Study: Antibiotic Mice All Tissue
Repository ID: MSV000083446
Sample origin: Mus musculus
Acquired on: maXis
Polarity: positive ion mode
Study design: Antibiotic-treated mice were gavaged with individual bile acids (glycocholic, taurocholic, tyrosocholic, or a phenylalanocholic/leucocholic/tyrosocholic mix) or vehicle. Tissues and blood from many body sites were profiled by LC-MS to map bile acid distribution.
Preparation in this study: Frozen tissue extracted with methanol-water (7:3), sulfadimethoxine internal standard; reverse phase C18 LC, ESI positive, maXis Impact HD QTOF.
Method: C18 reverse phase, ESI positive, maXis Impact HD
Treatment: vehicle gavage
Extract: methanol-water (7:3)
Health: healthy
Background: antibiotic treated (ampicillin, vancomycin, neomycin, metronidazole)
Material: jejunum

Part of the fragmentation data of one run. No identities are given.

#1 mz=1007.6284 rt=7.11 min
    310.301(2)
    341.303(100)
    342.303(24)
    343.298(2)
    343.325(2)
    421.254(2)
    464.323(2)
    482.325(41)
    483.324(11)
    484.325(2)
    522.348(2)
    526.296(3)
    526.331(2)
    527.303(1)

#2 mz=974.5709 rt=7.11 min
    88.038(6)
    106.048(19)
    260.049(11)
    341.302(100)
    342.303(31)
    354.304(12)
    356.204(4)
    421.264(30)
    422.275(14)
    496.342(11)
    508.305(30)
    509.315(10)
    526.310(71)
    527.317(25)

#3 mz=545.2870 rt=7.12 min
    88.037(8)
    104.105(38)
    155.013(11)
    184.075(100)
    191.131(5)
    207.998(26)
    341.310(50)
    365.320(7)
    381.297(5)
    443.253(19)
    461.261(53)
    477.240(20)
    485.270(7)
    530.299(12)

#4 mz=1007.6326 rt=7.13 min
    339.302(3)
    341.304(100)
    342.306(19)
    343.310(10)
    421.272(5)
    464.321(4)
    480.301(5)
    482.323(53)
    483.323(13)
    496.334(3)
    508.307(3)
    526.318(5)
    548.293(10)
    548.376(4)

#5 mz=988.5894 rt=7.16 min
    106.050(16)
    155.010(10)
    260.050(7)
    341.306(100)
    342.311(27)
    354.305(6)
    421.269(30)
    422.270(5)
    508.302(22)
    509.285(6)
    509.316(6)
    526.313(66)
    527.315(15)
    548.289(6)

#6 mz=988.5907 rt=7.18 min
    106.050(35)
    155.008(25)
    186.014(10)
    260.048(18)
    341.306(100)
    342.308(27)
    421.273(63)
    422.276(19)
    508.300(32)
    509.298(13)
    526.315(95)
    527.312(39)
    536.368(10)
    548.304(9)

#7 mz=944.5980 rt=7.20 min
    198.053(2)
    216.063(6)
    310.308(4)
    311.317(2)
    341.234(1)
    341.304(56)
    342.309(15)
    421.268(6)
    464.313(23)
    465.313(4)
    482.324(100)
    483.328(25)
    484.324(4)
    508.318(2)

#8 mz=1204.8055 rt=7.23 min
    341.303(2)
    342.301(1)
    464.312(7)
    482.237(2)
    482.323(100)
    483.329(28)
    484.322(5)
    486.344(1)
    504.299(2)
    521.104(1)
    963.643(30)
    964.644(18)
    965.643(7)
    966.628(3)

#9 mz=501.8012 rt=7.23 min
    109.106(2)
    120.968(7)
    145.998(6)
    164.006(6)
    195.002(7)
    341.303(18)
    381.302(2)
    443.248(16)
    444.258(2)
    461.204(6)
    461.263(100)
    462.268(13)
    477.236(4)
    478.232(3)

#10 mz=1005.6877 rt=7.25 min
    184.073(70)
    185.076(4)
    341.306(5)
    464.318(3)
    482.326(18)
    483.328(4)
    506.356(2)
    522.354(1)
    524.371(100)
    525.374(29)
    526.294(2)
    526.375(4)
    546.354(12)
    547.355(2)

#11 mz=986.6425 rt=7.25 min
    184.072(100)
    185.073(7)
    341.298(2)
    354.297(2)
    504.306(9)
    505.305(6)
    506.354(2)
    508.303(2)
    524.260(3)
    524.367(80)
    525.370(28)
    526.307(3)
    526.379(5)
    546.352(3)

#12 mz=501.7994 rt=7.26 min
    104.105(8)
    145.997(6)
    158.083(6)
    184.076(13)
    185.072(7)
    341.312(10)
    361.268(6)
    366.285(7)
    402.265(5)
    430.283(6)
    443.251(28)
    461.266(100)
    462.268(5)
    473.209(7)

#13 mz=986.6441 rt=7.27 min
    106.052(3)
    184.074(100)
    185.077(5)
    341.309(7)
    504.308(2)
    506.358(4)
    508.298(2)
    524.239(3)
    524.372(72)
    525.311(2)
    525.377(22)
    526.308(2)
    526.380(4)
    546.359(4)

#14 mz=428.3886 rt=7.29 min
    125.134(6)
    134.097(8)
    151.149(6)
    155.015(7)
    157.101(8)
    168.027(6)
    184.079(6)
    187.152(6)
    187.934(6)
    224.237(17)
    260.197(8)
    262.212(11)
    426.343(11)
    428.389(100)

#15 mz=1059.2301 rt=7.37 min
    104.106(2)
    506.354(2)
    524.282(4)
    524.370(100)
    525.371(19)
    526.382(6)
    546.350(15)
    547.344(9)
    609.448(2)
    627.464(4)
    1047.726(43)
    1048.730(30)
    1049.741(10)
    1050.761(3)

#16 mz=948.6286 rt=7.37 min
    104.108(7)
    105.111(2)
    184.073(10)
    258.101(1)
    506.362(4)
    524.257(2)
    524.372(100)
    525.375(31)
    526.374(5)
    527.398(2)

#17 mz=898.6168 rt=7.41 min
    86.097(1)
    104.107(17)
    105.112(2)
    487.278(18)
    488.280(5)
    546.351(100)
    547.355(33)
    548.357(6)

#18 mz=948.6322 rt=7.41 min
    104.105(10)
    184.074(12)
    185.075(1)
    506.360(3)
    507.363(1)
    524.268(1)
    524.372(100)
    525.292(1)
    525.376(30)
    526.375(4)
    527.379(1)
    546.355(5)

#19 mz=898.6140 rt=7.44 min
    86.097(2)
    104.107(23)
    184.074(2)
    213.158(1)
    459.244(1)
    487.283(17)
    488.282(8)
    489.292(2)
    544.323(1)
    546.239(3)
    546.356(100)
    547.252(2)
    547.361(26)
    548.365(4)

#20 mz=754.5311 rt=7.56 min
    126.023(20)
    184.038(6)
    184.074(100)
    210.931(4)
    231.168(4)
    319.244(5)
    337.241(8)
    338.249(5)
    355.267(4)
    373.264(7)
    462.265(18)
    463.272(9)
    480.286(11)
    481.288(5)

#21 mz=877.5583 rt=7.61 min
    98.984(2)
    155.010(7)
    183.041(100)
    184.045(7)
    201.051(14)
    313.209(2)
    313.273(63)
    314.276(14)
    315.281(3)
    421.166(2)
    421.271(26)
    422.275(7)
    473.272(2)
    546.363(3)

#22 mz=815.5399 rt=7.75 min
    148.996(4)
    155.009(6)
    169.026(4)
    183.041(100)
    184.073(71)
    185.070(6)
    201.056(5)
    313.225(4)
    313.274(66)
    314.275(8)
    421.272(17)
    439.267(4)
    461.265(84)
    462.267(27)

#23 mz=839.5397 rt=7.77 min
    148.998(3)
    182.081(10)
    183.046(4)
    184.073(7)
    313.276(3)
    339.285(5)
    401.262(9)
    417.236(4)
    420.304(3)
    459.226(2)
    461.262(100)
    462.262(19)
    463.241(2)
    463.268(3)

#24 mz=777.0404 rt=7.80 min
    126.022(3)
    136.074(2)
    182.080(18)
    183.086(4)
    184.070(2)
    337.271(5)
    401.172(2)
    401.266(100)
    402.268(17)
    420.310(15)
    421.311(5)
    425.271(2)
    462.254(2)
    480.277(5)

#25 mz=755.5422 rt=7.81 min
    126.023(3)
    184.073(73)
    208.060(1)
    337.255(2)
    377.217(2)
    377.266(31)
    378.268(5)
    401.174(1)
    401.267(100)
    402.265(19)
    403.271(5)
    462.265(2)
    463.275(2)
    480.282(4)

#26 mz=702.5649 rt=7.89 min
    184.073(12)
    346.270(2)
    348.288(100)
    349.230(1)
    349.292(24)
    350.288(3)
    375.250(1)
    377.266(42)
    378.268(11)
    379.268(1)

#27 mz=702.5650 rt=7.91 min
    98.036(4)
    173.133(4)
    184.072(62)
    216.025(3)
    242.153(5)
    303.224(5)
    347.256(5)
    348.239(6)
    348.286(100)
    349.287(21)
    350.265(6)
    377.264(49)
    378.275(11)
    676.348(3)

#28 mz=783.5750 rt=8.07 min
    184.073(31)
    185.075(1)
    401.264(1)
    402.298(1)
    403.281(100)
    404.284(24)
    405.288(3)

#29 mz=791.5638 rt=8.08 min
    169.026(18)
    175.147(6)
    184.035(6)
    184.073(100)
    185.080(8)
    186.083(7)
    403.276(6)
    404.285(13)
    411.280(7)
    461.247(12)
    603.544(19)
    604.526(6)
    787.613(8)
    791.558(14)

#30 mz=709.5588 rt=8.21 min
    184.072(2)
    353.265(100)
    354.269(20)
    355.270(2)
    377.266(6)
    378.269(2)
    379.280(75)
    380.283(17)
    381.287(3)

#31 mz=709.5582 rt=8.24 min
    184.070(5)
    350.270(1)
    351.227(2)
    353.265(100)
    354.268(16)
    355.269(2)
    377.263(2)
    378.269(1)
    379.280(66)
    380.230(1)
    380.283(17)
    381.288(3)

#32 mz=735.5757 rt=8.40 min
    125.002(2)
    184.072(100)
    185.077(6)
    186.078(2)
    376.259(2)
    377.264(26)
    378.295(13)
    379.279(75)
    380.280(18)
    381.284(3)
    382.301(1)
    439.330(2)
    458.259(1)
    733.564(1)

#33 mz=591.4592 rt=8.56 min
    97.103(3)
    106.062(4)
    119.083(3)
    184.075(4)
    246.231(3)
    293.207(39)
    294.210(7)
    299.124(3)
    321.238(41)
    322.247(5)
    491.140(3)
    591.459(100)

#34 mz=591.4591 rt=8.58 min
    114.097(7)
    118.078(5)
    184.068(5)
    245.166(6)
    293.210(42)
    321.236(19)
    322.246(7)
    371.312(4)
    375.132(5)
    461.252(5)
    591.460(100)

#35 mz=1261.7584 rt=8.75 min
    186.074(3)
    187.082(1)
    204.087(18)
    366.037(1)
    366.139(100)
    367.140(20)
    368.132(3)
    528.100(1)
    528.180(1)
    572.529(4)
    808.599(1)
    810.588(2)

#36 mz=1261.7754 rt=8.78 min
    126.055(1)
    144.065(1)
    168.070(1)
    186.078(7)
    204.086(22)
    205.096(2)
    366.040(1)
    366.141(100)
    367.092(1)
    367.141(13)
    368.139(2)
    572.520(2)
    573.515(2)

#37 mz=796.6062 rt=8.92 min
    126.019(3)
    184.074(59)
    185.079(5)
    235.109(3)
    381.300(13)
    382.315(4)
    421.255(3)
    437.203(4)
    438.196(4)
    438.230(6)
    438.301(100)
    439.307(26)
    479.317(3)
    656.598(3)

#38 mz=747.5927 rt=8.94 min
    95.084(9)
    148.993(6)
    179.145(6)
    183.040(8)
    184.075(100)
    185.078(11)
    306.282(11)
    337.290(6)
    341.305(9)
    603.536(39)
    604.539(25)
    605.552(24)
    606.542(8)
    747.588(47)

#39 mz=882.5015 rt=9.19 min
    268.003(10)
    283.019(31)
    284.000(14)
    305.980(100)
    306.983(18)
    341.306(8)
    385.274(16)
    601.520(6)
    603.534(29)
    604.538(15)
    627.536(37)
    628.539(14)
    880.480(30)
    882.493(15)

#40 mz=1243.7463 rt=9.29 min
    85.033(3)
    138.054(2)
    144.066(3)
    184.077(3)
    204.086(16)
    205.084(2)
    337.278(2)
    366.140(100)
    367.142(16)
    368.149(3)
    528.192(5)
    536.503(3)
    780.545(6)
    781.560(3)

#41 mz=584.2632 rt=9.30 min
    213.107(1)
    227.120(7)
    258.101(1)
    268.119(2)
    269.103(2)
    271.109(3)
    271.146(2)
    285.128(2)
    286.130(23)
    287.132(4)
    299.138(100)
    300.141(16)
    301.143(2)
    584.255(2)

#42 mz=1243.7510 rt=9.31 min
    123.032(2)
    186.076(6)
    204.087(21)
    350.199(2)
    366.138(100)
    367.146(15)
    368.150(4)
    480.292(2)
    536.511(3)
    780.549(4)
    782.567(2)
    786.602(3)

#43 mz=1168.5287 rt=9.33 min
    286.135(11)
    299.139(20)
    584.264(100)
    585.262(46)
    586.270(6)
    721.379(5)
    1166.748(5)

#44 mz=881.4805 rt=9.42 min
    184.077(8)
    209.135(7)
    270.001(9)
    283.018(11)
    284.002(9)
    305.980(100)
    306.980(10)
    385.275(73)
    386.285(9)
    564.283(7)
    577.520(15)
    603.541(16)
    604.547(10)
    881.471(19)

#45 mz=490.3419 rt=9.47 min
    173.039(3)
    179.067(2)
    249.067(23)
    305.129(54)
    306.134(9)
    361.195(100)
    362.158(2)
    362.196(15)
    363.200(2)
    417.188(3)
    417.258(15)
    418.250(3)
    473.323(4)
    474.328(2)

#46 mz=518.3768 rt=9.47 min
    125.102(6)
    160.118(5)
    181.096(6)
    189.128(5)
    259.162(6)
    305.130(35)
    306.125(9)
    321.262(6)
    361.192(100)
    362.193(20)
    367.172(6)
    417.266(29)
    418.259(13)
    473.323(7)

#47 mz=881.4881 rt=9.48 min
    219.186(6)
    283.019(10)
    283.994(17)
    295.229(5)
    305.977(48)
    306.976(9)
    385.211(9)
    385.270(100)
    386.281(15)
    489.297(7)
    603.531(10)
    604.542(8)
    695.502(5)
    881.479(10)

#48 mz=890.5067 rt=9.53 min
    120.966(9)
    268.002(11)
    283.999(17)
    341.305(13)
    385.274(36)
    386.279(25)
    387.281(12)
    407.256(18)
    408.255(6)
    505.233(100)
    506.237(29)
    627.535(17)
    628.535(9)
    890.514(9)

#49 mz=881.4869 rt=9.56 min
    129.091(4)
    235.130(4)
    266.993(4)
    267.996(5)
    281.995(4)
    283.024(10)
    283.999(14)
    284.998(5)
    305.981(43)
    307.982(5)
    385.190(6)
    385.272(100)
    386.274(22)
    603.520(10)

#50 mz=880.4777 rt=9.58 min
    95.086(7)
    264.177(5)
    284.000(26)
    284.998(7)
    286.000(5)
    286.027(5)
    305.978(44)
    306.972(7)
    385.275(100)
    386.273(12)
    575.510(8)
    576.515(7)
    603.525(16)
    880.482(8)

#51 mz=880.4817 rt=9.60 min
    104.100(5)
    181.103(5)
    268.001(7)
    283.020(10)
    283.997(20)
    303.989(8)
    305.978(70)
    306.976(15)
    307.995(5)
    385.275(100)
    577.522(13)
    599.476(5)
    604.534(5)
    880.480(8)

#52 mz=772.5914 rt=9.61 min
    115.087(6)
    133.091(7)
    147.115(9)
    155.144(7)
    175.132(8)
    184.074(100)
    185.080(9)
    195.006(16)
    290.895(6)
    626.538(6)
    628.492(7)
    628.528(6)
    629.562(12)
    630.584(6)

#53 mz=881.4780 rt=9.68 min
    93.073(3)
    133.101(5)
    135.120(4)
    283.018(4)
    283.962(3)
    284.000(11)
    303.979(4)
    305.980(35)
    306.980(4)
    385.273(100)
    386.278(15)
    387.281(4)
    603.536(9)
    604.537(3)

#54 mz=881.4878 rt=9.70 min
    104.104(3)
    131.087(2)
    169.100(3)
    171.121(5)
    175.126(3)
    268.003(5)
    283.018(7)
    284.002(4)
    303.987(3)
    305.978(19)
    385.275(100)
    386.277(12)
    603.535(7)
    881.486(3)

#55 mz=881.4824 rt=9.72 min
    107.086(3)
    157.099(4)
    209.135(5)
    268.007(4)
    283.019(7)
    283.998(6)
    305.981(22)
    306.984(5)
    385.274(100)
    386.273(14)
    601.520(3)
    603.523(4)
    604.538(4)
    881.493(6)

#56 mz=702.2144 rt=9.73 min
    167.053(22)
    223.063(51)
    225.044(23)
    281.052(20)
    285.011(34)
    297.086(15)
    299.061(67)
    341.027(17)
    355.068(100)
    356.070(39)
    357.069(26)
    359.029(42)
    371.102(38)
    429.088(21)

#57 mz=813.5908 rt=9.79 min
    146.981(3)
    157.127(3)
    175.131(6)
    184.073(100)
    185.079(10)
    207.995(3)
    233.178(4)
    350.267(4)
    627.544(8)
    628.535(5)
    750.492(3)
    809.587(4)
    810.605(14)
    811.618(17)

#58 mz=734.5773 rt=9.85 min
    184.074(57)
    252.269(7)
    264.270(26)
    265.254(14)
    272.259(18)
    282.279(98)
    283.283(19)
    300.291(43)
    318.299(13)
    536.506(29)
    554.517(100)
    555.520(38)
    572.524(37)
    573.529(9)

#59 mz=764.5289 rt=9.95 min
    105.106(3)
    120.971(6)
    124.998(5)
    183.072(3)
    184.074(100)
    185.078(6)
    186.076(16)
    202.013(4)
    221.111(3)
    259.207(3)
    490.823(4)
    577.534(6)
    578.507(4)
    623.510(13)

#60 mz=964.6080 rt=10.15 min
    258.127(12)
    264.255(12)
    284.001(12)
    325.272(15)
    335.923(11)
    337.276(35)
    338.277(46)
    376.956(12)
    529.138(12)
    551.524(13)
    601.525(12)
    619.536(15)
    683.364(16)
    964.610(100)

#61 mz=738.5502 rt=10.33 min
    117.089(9)
    118.101(6)
    133.082(5)
    164.921(7)
    183.038(5)
    184.074(15)
    226.869(5)
    292.193(5)
    309.229(5)
    313.186(5)
    597.517(5)
    599.522(5)
    647.432(6)
    738.556(100)

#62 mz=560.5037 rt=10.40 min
    91.053(7)
    104.067(4)
    105.073(2)
    190.902(4)
    237.970(3)
    250.252(19)
    251.233(2)
    262.250(100)
    263.255(27)
    280.265(18)
    281.271(3)
    306.249(3)

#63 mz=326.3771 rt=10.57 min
    93.101(3)
    184.200(4)
    185.195(3)
    186.223(100)
    187.226(15)
    326.380(81)

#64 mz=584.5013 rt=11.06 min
    142.938(3)
    164.921(5)
    178.023(3)
    328.269(5)
    339.153(3)
    355.165(3)
    584.505(100)

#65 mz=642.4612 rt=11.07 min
    80.952(5)
    82.948(10)
    202.056(6)
    222.876(9)
    584.450(22)
    584.500(100)
    585.505(32)
    586.509(6)

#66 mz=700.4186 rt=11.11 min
    113.096(5)
    164.920(8)
    310.065(6)
    584.507(100)
    585.508(48)
    586.499(19)
    645.505(6)

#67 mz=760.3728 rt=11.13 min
    140.069(5)
    146.978(11)
    184.074(100)
    185.077(9)
    282.825(7)
    381.300(6)
    447.290(8)
    466.155(8)
    575.522(6)
    584.504(44)
    585.507(12)
    586.525(5)
    643.522(13)

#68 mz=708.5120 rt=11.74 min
    439.204(8)
    495.263(78)
    496.260(17)
    497.272(9)
    551.324(100)
    552.328(34)
    553.344(8)
    607.389(94)
    608.393(27)
    609.402(13)
    639.495(43)
    640.509(21)
    663.457(86)
    664.454(48)

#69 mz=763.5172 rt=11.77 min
    101.071(100)
    101.116(6)
    102.073(9)
    117.091(9)
    175.133(9)
    184.073(9)
    185.075(5)
    233.173(8)
    244.170(5)
    264.157(5)
    346.883(5)
    621.416(6)
    639.490(23)
    640.501(13)

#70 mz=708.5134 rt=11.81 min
    439.202(12)
    495.268(77)
    496.271(25)
    497.277(5)
    551.330(100)
    552.331(31)
    553.333(7)
    607.393(87)
    608.397(35)
    609.404(9)
    639.500(4)
    663.457(49)
    664.457(24)
    665.459(6)

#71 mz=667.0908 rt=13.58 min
    110.070(10)
    110.095(6)
    127.089(6)
    129.099(12)
    159.066(7)
    199.106(7)
    217.081(6)
    240.136(10)
    242.125(7)
    244.124(7)
    540.007(7)
    557.816(6)
    622.028(100)
    623.021(9)

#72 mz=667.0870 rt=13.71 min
    110.072(3)
    125.990(3)
    129.102(3)
    136.078(3)
    297.694(4)
    331.961(4)
    411.220(3)
    480.813(3)
    540.005(10)
    557.999(4)
    621.882(4)
    622.031(100)
    622.979(3)
    623.036(27)
